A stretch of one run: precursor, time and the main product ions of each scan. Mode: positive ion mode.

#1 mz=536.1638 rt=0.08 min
strong (>30%): 149.0448 281.0510 299.0616 415.0362
medium (5-30%): 167.0553 221.0840 223.0633 239.0945 341.0176 344.9760 359.0284

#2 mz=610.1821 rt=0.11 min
strong (>30%): 355.0697
medium (5-30%): 149.0448 221.0840 239.0946 281.0509 285.0095 299.0615 400.9846 415.0361 418.9949
weak (<5%): 167.0554 344.9760

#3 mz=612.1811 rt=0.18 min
strong (>30%): 149.0448 221.0843 239.0948 285.0096 286.0099 287.0068 299.0616 301.0592 355.0696 356.0700 357.0672 402.9828
medium (5-30%): 150.0434 151.0413 167.0553 169.0513 222.0847 223.0801 225.0428 240.0954 241.0918 266.9986 268.9966 281.0505 282.0509 283.0482 300.0626 344.9771 345.9782 346.9737 400.9829 401.9846 417.0348 418.9944 419.9961 420.9929

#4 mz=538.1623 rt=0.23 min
strong (>30%): 149.0448 281.0511 283.0483 299.0617 300.0623 301.0588 417.0346
medium (5-30%): 150.0435 151.0414 167.0554 169.0520 221.0839 223.0646 225.0559 239.0944 282.0513 328.9629 343.0151 344.9771 345.9768 346.9743 359.0280 360.0288 361.0260 415.0358 416.0375
weak (<5%): 147.0656 241.0914 341.0175 505.1037

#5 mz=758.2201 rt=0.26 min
strong (>30%): 149.0447 221.0839 281.0509 299.0617 355.0694 359.0284 415.0361
medium (5-30%): 167.0553 225.0427 239.0944 285.0095 295.1033 341.0179 344.9762 429.0888 475.0035 503.1071

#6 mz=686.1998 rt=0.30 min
strong (>30%): 149.0449 221.0835 225.0430 341.0179 343.0157 355.0700 357.0671 359.0284 360.0284 361.0259 429.0882 431.0870
medium (5-30%): 167.0556 222.0841 223.0793 226.0412 227.0405 239.0942 240.0954 241.0918 281.0517 285.0092 287.0108 295.1014 299.0612 300.0611 301.0584 342.0184 356.0701 400.9858 402.9843 420.9895 430.0887 477.0002 491.0562
weak (<5%): 150.0437

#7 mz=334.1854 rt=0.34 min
strong (>30%): 113.0501 169.1024 171.0914 289.2715 299.1829 316.1360 317.2191
medium (5-30%): 97.0628 99.1372 101.1149 109.1032 111.0153 118.1290 123.0276 129.0293 133.0562 139.1748 149.1176 157.1721 167.1563 204.1956 204.8727 225.1545 236.1270 242.8203 249.1768 257.3166 261.3156 267.2708 271.0787 273.9859 281.2112 288.3071 290.0780 306.0195 307.1737

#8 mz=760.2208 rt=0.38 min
strong (>30%): 149.0447 221.0836 225.0427 239.0945 281.0515 299.0615 300.0625 301.0591 355.0687 357.0664 359.0289 361.0255 415.0365 417.0347 431.0866
medium (5-30%): 167.0554 222.0841 223.0820 227.0389 240.0947 241.0927 282.0514 283.0480 295.1027 341.0175 342.0176 343.0157 356.0691 360.0282 416.0356 429.0890 430.0885 476.9965 503.1031 504.1092 505.1020

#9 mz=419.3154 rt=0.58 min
strong (>30%): 127.1390 275.2155 293.2238 401.3074
medium (5-30%): 149.0239 153.0582 157.1263 213.9269 285.2111 287.2346 331.2786 334.3090 345.2997 359.1092 360.3717 361.0697 362.9051 371.1137 375.2931 377.2508 378.8902 384.3728 402.2088
weak (<5%): 158.2003 169.1664 307.0204 335.3553 341.3695 382.1400

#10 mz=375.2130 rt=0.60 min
strong (>30%): 315.1628 357.2555
medium (5-30%): 101.1018 193.1573 209.0482 211.2624 263.1115 264.2658 265.1035 268.3255 269.1682 283.2552 287.2382 291.1948 301.1346 316.0751 317.2221 325.2950 329.2494 330.1288 331.1925 332.1762 339.3088 340.3044 345.0845 358.2733 359.1478
weak (<5%): 213.2690 234.2228 237.2165 239.1695 267.2821 311.0410 319.2917 334.1294

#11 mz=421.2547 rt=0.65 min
strong (>30%): 377.1708 403.1495
medium (5-30%): 127.1445 129.1409 193.2365 201.1282 211.0924 213.1789 226.9990 259.1982 275.1015 279.1937 305.1685 306.3391 307.0729 319.3095 326.1700 331.0961 333.1498 347.4210 349.2654 350.1743 354.9783 357.3625 359.0829 361.0908 361.9415 363.3357 375.3631 376.2019 385.3058 386.1574 391.0757 404.2554 405.1271 412.8034

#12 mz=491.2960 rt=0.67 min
strong (>30%): 431.2132 433.3949 473.3364
medium (5-30%): 235.1693 255.2302 277.3199 280.2351 288.9984 303.2796 313.3029 318.1646 326.2802 335.0900 337.2422 344.2511 357.3139 369.2848 371.2644 373.2431 387.4100 393.3869 397.3251 403.2204 405.2195 417.4352 426.2273 429.2021 430.3700 438.4774 447.2995 448.1991 449.1132 455.2181 456.3626 474.4350 482.9134

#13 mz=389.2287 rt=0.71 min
strong (>30%): 329.0795 371.1912 372.2875
medium (5-30%): 162.9053 167.0703 169.1145 181.8484 194.9645 211.2551 241.1025 242.9574 257.9887 259.2265 267.3232 270.2246 273.1905 277.1646 279.2187 287.1843 291.2817 298.0083 315.3199 316.9342 318.1363 325.2778 331.2678 333.1727 338.8925 343.2738 344.1863 345.0532 347.3617 354.2269 355.2260 383.9467
weak (<5%): 187.0559

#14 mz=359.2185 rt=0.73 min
strong (>30%): 299.2195 341.1693 342.0920
medium (5-30%): 115.0396 153.9948 155.2036 159.8924 181.0560 183.0792 197.1037 198.1208 201.0211 215.1037 225.2117 239.1284 246.1127 253.2040 255.2068 263.1314 269.2655 285.1911 286.9704 296.2945 297.1659 302.1591 303.2500 305.9677 313.3120 315.0909 323.2377 324.2497 342.9832
weak (<5%): 137.0038 215.7624 257.0555

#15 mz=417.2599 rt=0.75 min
strong (>30%): 357.1491 399.3339
medium (5-30%): 96.1193 163.1409 177.1643 181.2264 195.1079 205.1714 211.1361 213.1095 215.1383 227.2042 231.0930 255.1313 257.0488 283.1124 285.1949 286.0577 287.2319 301.0655 303.1453 305.2373 316.7532 321.0887 325.1311 329.2091 358.8757 371.1620 372.3004 373.1977 380.9179 381.7131 382.3290 387.7809 400.2265 401.0198

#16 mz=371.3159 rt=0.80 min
strong (>30%): 259.1615 355.0786
medium (5-30%): 129.0836 147.1193 241.0966 255.2830 311.1550 353.2442

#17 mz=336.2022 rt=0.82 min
strong (>30%): 301.0369 318.2072 319.1412
medium (5-30%): 109.1349 115.1404 133.0459 143.1071 150.1229 161.1815 169.0337 181.1921 184.1262 197.1282 203.1106 236.9411 247.1897 248.2652 251.2043 255.0759 260.2356 261.1844 262.8281 265.2859 277.0961 278.1269 280.8391 283.0537 284.8554 291.2105 291.9718 293.0624 294.1015 295.0791 301.9269 308.0092 320.2468

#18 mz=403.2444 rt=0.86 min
strong (>30%): 343.0986 385.2932 386.3441
medium (5-30%): 197.1567 211.2254 226.2425 245.1533 255.2100 270.2599 271.1125 283.3212 291.3057 292.3657 297.1494 313.9820 319.0529 325.2951 327.3642 328.3429 329.3438 340.1816 342.0791 345.2051 346.1321 348.2388 355.4372 357.2565 358.1865 359.1122 360.2324 361.1807 362.9380 367.3057 372.9478 375.9570 388.2300

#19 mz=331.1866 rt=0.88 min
strong (>30%): 252.9601 255.0815 313.0359 314.0804
medium (5-30%): 129.1110 168.9550 171.1645 177.0035 183.1155 197.0025 213.0489 214.1647 217.0914 219.2095 257.1662 259.1163 269.3351 271.0818 271.9705 282.2358 282.9863 285.3463 286.9900 288.2165 295.2196
weak (<5%): 212.0270 233.0358 245.1713 267.3005 296.7552

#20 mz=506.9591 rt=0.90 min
strong (>30%): 506.9574
medium (5-30%): 419.3738 447.1639 463.2113 471.2151 489.3456
weak (<5%): 267.0612 269.9247 273.2359 285.1698 302.8410 319.1811 345.1830 353.0624 357.9117 370.3230 376.9930 403.2228 405.1611 407.0472 408.3677 422.2514 423.2958 425.1270 425.9921 431.2409 433.1817 440.1581 443.3896 446.1034 448.0118 474.5009 475.2704 490.2639 491.0690 497.4269

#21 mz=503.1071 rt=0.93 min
strong (>30%): 281.0179 415.1600 485.2776
medium (5-30%): 221.0663 281.7942 299.0702 341.0994 440.3704 443.3456 445.1756 458.4180 459.4473 467.2572 486.2944
weak (<5%): 231.0990 255.2542 313.2295 419.0676 442.3835 480.4961

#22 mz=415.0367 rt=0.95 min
strong (>30%): 267.1497 355.1126 397.2807
medium (5-30%): 122.1080 183.1160 193.1703 195.1302 211.2335 219.0367 221.1820 255.1430 257.1736 283.3023 284.1966 295.2705 296.0081 299.0974 301.0902 303.3797 311.1778 313.2668 319.1304 327.0961 328.1190 337.3497 351.3978 352.1520 356.1612 369.4282 370.0392 371.1432 379.1495 380.3249 381.3528 398.3091 407.0082

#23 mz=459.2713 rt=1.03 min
strong (>30%): 399.0244 403.3487 441.3993 442.2516
medium (5-30%): 138.0223 169.0873 223.0377 253.1297 255.1460 258.9970 267.2108 269.6997 271.1290 295.1317 302.2098 311.2586 325.2487 327.3513 329.2429 352.2199 371.1783 375.0878 385.2323 395.3575 396.2372 397.1800 400.1158 414.6989 415.5117 416.1838 423.2822 425.2306 427.3398 429.4198 443.0822 449.9522

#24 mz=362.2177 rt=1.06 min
strong (>30%): 344.2119 345.2260
medium (5-30%): 113.0463 141.0434 157.1627 164.1642 169.1586 232.2062 239.1136 250.1616 257.3093 274.1170 281.2173 285.2939 299.2867 300.0345 302.0427 303.1093 303.9754 313.1980 317.2870 318.6814 320.2898 321.2543 326.1966 327.2432 328.2536 334.9134 340.2853
weak (<5%): 97.0655 243.1050 309.0232

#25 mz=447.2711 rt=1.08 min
strong (>30%): 431.1423
medium (5-30%): 141.1588 289.2227 343.1500 387.0079 429.3264 430.4144
weak (<5%): 149.0357

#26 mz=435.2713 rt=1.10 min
strong (>30%): 322.9904
medium (5-30%): 209.0012 211.0176 320.9768 324.0987 324.9568 372.7168 375.0324 391.3326 417.2842 418.3565
weak (<5%): 213.0210

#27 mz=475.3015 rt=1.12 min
strong (>30%): 413.0216 415.1348 417.0246 431.1957 432.0986 439.4860 457.3056 458.2819
medium (5-30%): 197.1722 198.2429 227.2197 237.2810 243.2089 257.8016 267.1740 287.2100 313.1975 318.2454 319.3035 320.2385 333.0319 344.4081 346.0391 373.2651 387.3176 390.0863 392.3551 395.2641 401.3721 402.2949 403.8874 429.6523 440.3920 445.4530 447.0581 466.5705

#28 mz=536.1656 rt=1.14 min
strong (>30%): 149.0448 281.0510 299.0617 415.0363
medium (5-30%): 167.0554 221.0841 223.0634 239.0946 341.0177 344.9761 359.0284
weak (<5%): 326.9659

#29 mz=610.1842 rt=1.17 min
strong (>30%): 355.0697
medium (5-30%): 149.0448 167.0553 221.0840 239.0946 281.0510 285.0095 299.0616 344.9760 400.9846 415.0361 418.9951

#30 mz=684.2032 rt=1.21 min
strong (>30%): 341.0177 355.0696 359.0283 429.0885
medium (5-30%): 149.0446 167.0552 221.0841 223.0634 225.0426 239.0944 281.0510 285.0092 299.0617 400.9846 418.9944 475.0036

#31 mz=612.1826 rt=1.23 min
strong (>30%): 149.0447 221.0840 239.0944 285.0093 286.0092 287.0063 299.0616 301.0586 355.0695 356.0702 357.0671 402.9820
medium (5-30%): 150.0433 151.0414 167.0552 222.0842 223.0803 225.0430 240.0943 241.0916 266.9998 268.9933 281.0507 282.0515 283.0480 300.0611 344.9764 345.9767 346.9733 400.9845 401.9850 417.0340 418.9962 419.9959 420.9921
weak (<5%): 267.9990

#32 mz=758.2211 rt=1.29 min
strong (>30%): 149.0449 221.0840 281.0511 299.0616 355.0699 359.0285 415.0364 429.0886
medium (5-30%): 167.0553 225.0428 239.0947 285.0097 341.0178 344.9765 475.0028 503.1073
weak (<5%): 295.1031

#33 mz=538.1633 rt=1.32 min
strong (>30%): 149.0447 281.0508 283.0481 299.0614 300.0623 301.0586 346.9737 417.0345
medium (5-30%): 150.0435 151.0412 167.0553 169.0516 221.0838 223.0648 225.0543 239.0946 282.0513 328.9626 343.0142 344.9762 345.9761 359.0295 360.0291 361.0257 415.0349 416.0364
weak (<5%): 241.0901 341.0170 357.0662

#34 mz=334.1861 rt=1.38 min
strong (>30%): 317.1822
medium (5-30%): 95.1117 97.1167 99.0923 109.1248 111.1500 113.1049 115.1438 121.1629 129.0776 137.0124 139.1015 145.0261 149.1060 157.1376 169.1196 171.1640 183.2025 187.1583 204.1795 271.2501 274.2415 285.1884 291.1048 299.3379
weak (<5%): 141.1680 200.0986 202.9479 217.2674

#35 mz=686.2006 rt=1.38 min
strong (>30%): 149.0448 221.0841 225.0427 239.0949 285.0094 341.0174 343.0156 355.0693 357.0679 359.0283 360.0287 361.0262
medium (5-30%): 106.9112 150.0427 151.0409 167.0555 222.0853 223.0785 226.0428 227.0381 240.0959 241.0914 281.0512 283.0480 286.0090 287.0075 299.0614 300.0605 301.0582 324.9847 326.9829 342.0177 356.0703 400.9898 402.9847 420.9940

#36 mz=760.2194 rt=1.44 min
strong (>30%): 149.0448 221.0840 281.0504 299.0618 300.0616 301.0588 355.0695 357.0674 359.0276 361.0253 415.0363 417.0341 431.0873
medium (5-30%): 150.0441 151.0406 167.0549 223.0801 225.0426 226.0423 227.0381 239.0948 282.0514 283.0487 295.1069 341.0169 342.0157 343.0160 344.9750 356.0708 360.0301 416.0370 429.0893 430.0874 503.1028 504.1102 505.1069

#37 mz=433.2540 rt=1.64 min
strong (>30%): 98.9843
medium (5-30%): 208.9530 210.9499
weak (<5%): 320.9191

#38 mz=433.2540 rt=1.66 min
strong (>30%): 320.9689 322.9494
medium (5-30%): 209.0186 210.9850 319.0230 321.9214 345.1290 415.2082 416.2921

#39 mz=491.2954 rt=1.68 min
strong (>30%): 430.9181 447.9162 473.2175 474.3192
medium (5-30%): 207.2068 243.1820 245.1582 250.1776 269.2014 287.2585 295.0931 313.1823 331.8555 340.9317 359.1045 361.2319 363.0093 375.2703 399.0643 400.9284 403.2711 427.2932 428.0602 428.9712 433.1108 440.3764 443.3769 444.2629 446.4035 447.1886 449.0236 455.1654 456.2026 459.3616 462.9312 464.4122

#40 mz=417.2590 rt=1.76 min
strong (>30%): 329.2763 357.2449 399.2061 400.3470
medium (5-30%): 125.0700 137.1389 203.1316 219.0865 238.1759 258.2979 264.2889 273.2306 305.2512 319.3007 327.0891 333.3265 341.2581 343.2216 354.3917 355.1492 356.1530 358.1710 359.2541 360.2691 361.2481 371.3492 373.2964 376.0418 381.3351 382.4481 401.2248
weak (<5%): 269.1121 281.3371 345.1729 385.4244 395.2584

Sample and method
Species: Homo sapiens
Instrument: LTQ Orbitrap Velos
Method: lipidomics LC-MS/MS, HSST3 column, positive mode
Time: 48 h
Treatment: mock infection (control)
Material: primary lung fibroblasts
Dataset: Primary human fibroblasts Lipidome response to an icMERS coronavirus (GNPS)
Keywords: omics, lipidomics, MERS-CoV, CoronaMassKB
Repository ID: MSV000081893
